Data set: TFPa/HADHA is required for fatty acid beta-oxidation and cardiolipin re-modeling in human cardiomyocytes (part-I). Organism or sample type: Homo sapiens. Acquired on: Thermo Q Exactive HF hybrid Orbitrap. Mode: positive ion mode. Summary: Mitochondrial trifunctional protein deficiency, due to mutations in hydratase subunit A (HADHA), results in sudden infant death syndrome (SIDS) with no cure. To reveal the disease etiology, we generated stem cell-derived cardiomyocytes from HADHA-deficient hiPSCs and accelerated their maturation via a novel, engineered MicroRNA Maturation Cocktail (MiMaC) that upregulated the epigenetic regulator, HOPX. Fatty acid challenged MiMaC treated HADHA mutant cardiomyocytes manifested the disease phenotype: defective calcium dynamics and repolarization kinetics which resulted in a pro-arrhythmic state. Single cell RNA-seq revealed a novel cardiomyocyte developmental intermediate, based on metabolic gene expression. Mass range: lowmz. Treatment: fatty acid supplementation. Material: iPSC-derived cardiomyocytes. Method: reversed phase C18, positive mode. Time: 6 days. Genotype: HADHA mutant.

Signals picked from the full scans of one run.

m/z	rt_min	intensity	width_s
214.1085	0.18	1.6e5	7
146.0634	0.24	2.0e5	29
214.0738	0.29	2.5e5	13
214.0702	0.29	1.7e5	12
139.1230	0.35	1.6e5	12
192.8451	0.37	2.0e5	5
250.8037	0.37	1.8e5	1
130.0499	0.37	8.5e5	3
256.8204	0.37	2.7e5	2
211.1934	0.37	1.6e5	2
258.1099	0.38	1.2e6	3
219.0265	0.38	6.0e5	1
273.2066	0.38	3.1e5	2
272.1988	0.38	2.5e5	2
185.1147	0.39	6.9e5	3
280.0920	0.39	4.8e5	2
216.9226	0.39	4.0e5	4
169.0583	0.39	2.0e5	3
150.1122	0.39	1.8e5	1
352.8974	0.39	1.6e5	2
334.2222	0.40	1.6e6	3
226.9513	0.40	1.3e6	2
265.1117	0.40	1.3e6	2
229.1546	0.40	1.1e6	2
378.2484	0.40	1.0e6	3
147.0763	0.40	9.1e5	3
164.1280	0.40	7.3e5	2
182.0812	0.40	6.7e5	3
184.0944	0.40	5.9e5	2
140.0681	0.40	5.1e5	3
185.1648	0.40	5.0e5	2
242.9254	0.40	4.7e5	2
365.3008	0.40	4.4e5	3
262.1649	0.40	4.3e5	2
316.2116	0.40	4.3e5	6
356.2050	0.40	4.3e5	2
306.1909	0.40	3.9e5	3
176.1029	0.40	3.7e5	3
362.9260	0.40	3.2e5	2
230.1863	0.40	3.2e5	2
286.1649	0.40	3.0e5	3
430.9135	0.40	2.6e5	2
158.9641	0.40	2.4e5	2
328.1364	0.40	2.2e5	2
191.0402	0.40	2.0e5	4
400.2303	0.40	2.0e5	2
241.1545	0.40	1.8e5	2
350.2171	0.40	1.8e5	3
226.1048	0.40	1.7e5	3
420.8845	0.40	1.7e5	2
189.1345	0.40	1.6e5	2
317.1148	0.40	1.6e6	3
214.1407	0.40	1.4e6	2
167.0928	0.40	1.2e6	2
244.1543	0.40	1.1e6	2
339.2277	0.40	8.1e5	2
203.1503	0.40	6.3e5	3
176.0657	0.40	6.1e5	2
150.0583	0.40	6.0e5	3
205.0971	0.40	5.4e5	3
177.1345	0.40	5.4e5	2
129.1022	0.40	5.3e5	29
154.0974	0.40	5.2e5	2
174.1488	0.40	4.3e5	2
188.0705	0.40	4.0e5	3
217.1045	0.40	3.9e5	2
232.1542	0.40	3.8e5	2
199.1806	0.40	3.4e5	3
385.2388	0.40	3.0e5	2
156.0420	0.40	2.9e5	3
275.1421	0.40	2.7e5	4
161.0321	0.40	2.6e5	2
148.1138	0.40	2.3e5	2
252.0454	0.40	2.2e5	3
200.0682	0.40	2.1e5	2
312.0406	0.40	1.9e5	2
210.0502	0.40	1.8e5	2
268.1539	0.40	1.8e5	5
146.1175	0.40	1.7e5	2
255.2179	0.40	1.7e5	2
133.0317	0.40	1.7e5	2
138.0492	0.40	1.6e5	3
173.0784	0.41	1.6e6	2
195.1227	0.41	1.4e6	3
151.0964	0.41	1.2e6	2
260.2080	0.41	1.2e6	2
253.1908	0.41	1.1e6	3
189.0523	0.41	6.4e5	2
159.0274	0.41	6.2e5	4
175.0016	0.41	6.0e5	3
134.0600	0.41	3.4e5	2
151.0352	0.41	2.9e5	3
120.0808	0.41	2.2e5	3
309.1808	0.41	2.1e5	3
300.2014	0.41	1.7e5	3
208.1543	0.41	1.6e5	2
130.0862	0.41	1.5e5	4
200.1451	0.42	1.5e6	2
199.1487	0.42	3.3e5	2
168.1230	0.42	3.3e5	2
190.1438	0.42	1.9e5	2
147.1127	0.42	1.9e5	4
223.1415	0.43	6.6e5	3
200.0737	0.43	6.2e5	2
201.1596	0.44	1.7e6	3
175.1189	0.44	1.2e6	4
156.1131	0.44	8.1e5	14
406.2174	0.44	7.7e5	2
184.1331	0.44	6.1e5	2
404.2020	0.44	3.8e5	2
402.1861	0.44	3.5e5	3
265.1909	0.44	3.0e5	4
157.0833	0.44	2.8e5	2
422.1913	0.44	2.4e5	2
376.2329	0.44	2.4e5	2
272.1854	0.44	1.9e5	2
260.1494	0.44	1.9e5	2
344.2431	0.44	2.0e6	2
403.2800	0.44	2.0e6	2
358.2222	0.44	1.9e6	2
172.1331	0.44	1.8e6	2
405.2958	0.44	1.7e6	2
360.2379	0.44	1.6e6	2
332.2066	0.44	1.3e6	2
322.2010	0.44	1.2e6	2
314.1960	0.44	1.1e6	2
300.2167	0.44	1.1e6	2
335.1058	0.44	1.1e6	2
400.2100	0.44	1.1e6	1
296.1854	0.44	1.1e6	2
354.1885	0.44	1.0e6	2
338.1938	0.44	1.0e6	2
282.2062	0.44	9.9e5	2
398.1940	0.44	8.6e5	1
297.1671	0.44	8.3e5	2
480.2703	0.44	8.0e5	2
281.2222	0.44	6.7e5	2
203.1388	0.44	6.4e5	2
361.2695	0.44	6.0e5	2
290.1960	0.44	5.6e5	2
180.1019	0.44	5.5e5	2
377.2641	0.44	5.5e5	2
359.2537	0.44	5.2e5	2
279.2066	0.44	5.2e5	2
336.1780	0.44	5.0e5	3
356.2054	0.44	4.7e5	2
170.1174	0.44	4.6e5	2
241.1909	0.44	4.3e5	2
183.1015	0.44	4.2e5	2
337.2119	0.44	4.1e5	3
160.0426	0.44	4.0e5	2
217.1909	0.44	3.9e5	2
219.1125	0.44	3.7e5	2
375.2484	0.44	3.7e5	2
339.1777	0.44	3.5e5	2
341.1934	0.44	3.5e5	2
210.1098	0.44	3.5e5	3
260.1854	0.44	3.4e5	2
330.1909	0.44	3.2e5	5
270.1699	0.44	3.2e5	2
357.0879	0.44	3.1e5	2
155.1065	0.44	3.1e5	2
221.2013	0.44	3.1e5	2
312.1801	0.44	3.0e5	5
363.2842	0.44	3.0e5	1
288.1804	0.44	3.0e5	2
267.2065	0.44	2.8e5	3
188.1280	0.44	2.7e5	2
398.2149	0.44	2.6e5	2
217.1544	0.44	2.6e5	2
142.1226	0.44	2.5e5	2
304.2115	0.44	2.4e5	2
200.1280	0.44	2.2e5	2
257.1744	0.44	2.1e5	5
255.1588	0.44	2.1e5	2
395.2173	0.44	2.0e5	2
310.1627	0.44	2.0e5	2
376.2698	0.44	2.0e5	2
354.2265	0.44	1.9e5	2
202.1436	0.44	1.8e5	2
312.2166	0.44	1.8e5	2
225.1096	0.44	1.6e5	2
396.2352	0.44	1.6e5	1
421.3025	0.44	1.6e5	3
176.0705	0.44	1.6e5	2
144.1018	0.44	1.6e5	2
198.1488	0.45	1.1e6	2
390.2847	0.45	9.0e5	2
240.1594	0.45	8.0e5	2
366.2250	0.45	7.6e5	2
160.0756	0.45	7.5e5	2
186.1487	0.45	6.6e5	2
183.1492	0.45	6.6e5	2
216.1593	0.45	6.4e5	2
320.2429	0.45	5.0e5	2
261.2172	0.45	4.9e5	2
293.2223	0.45	4.6e5	2
193.1435	0.45	3.9e5	2
308.2216	0.45	3.7e5	3
295.1516	0.45	3.7e5	2
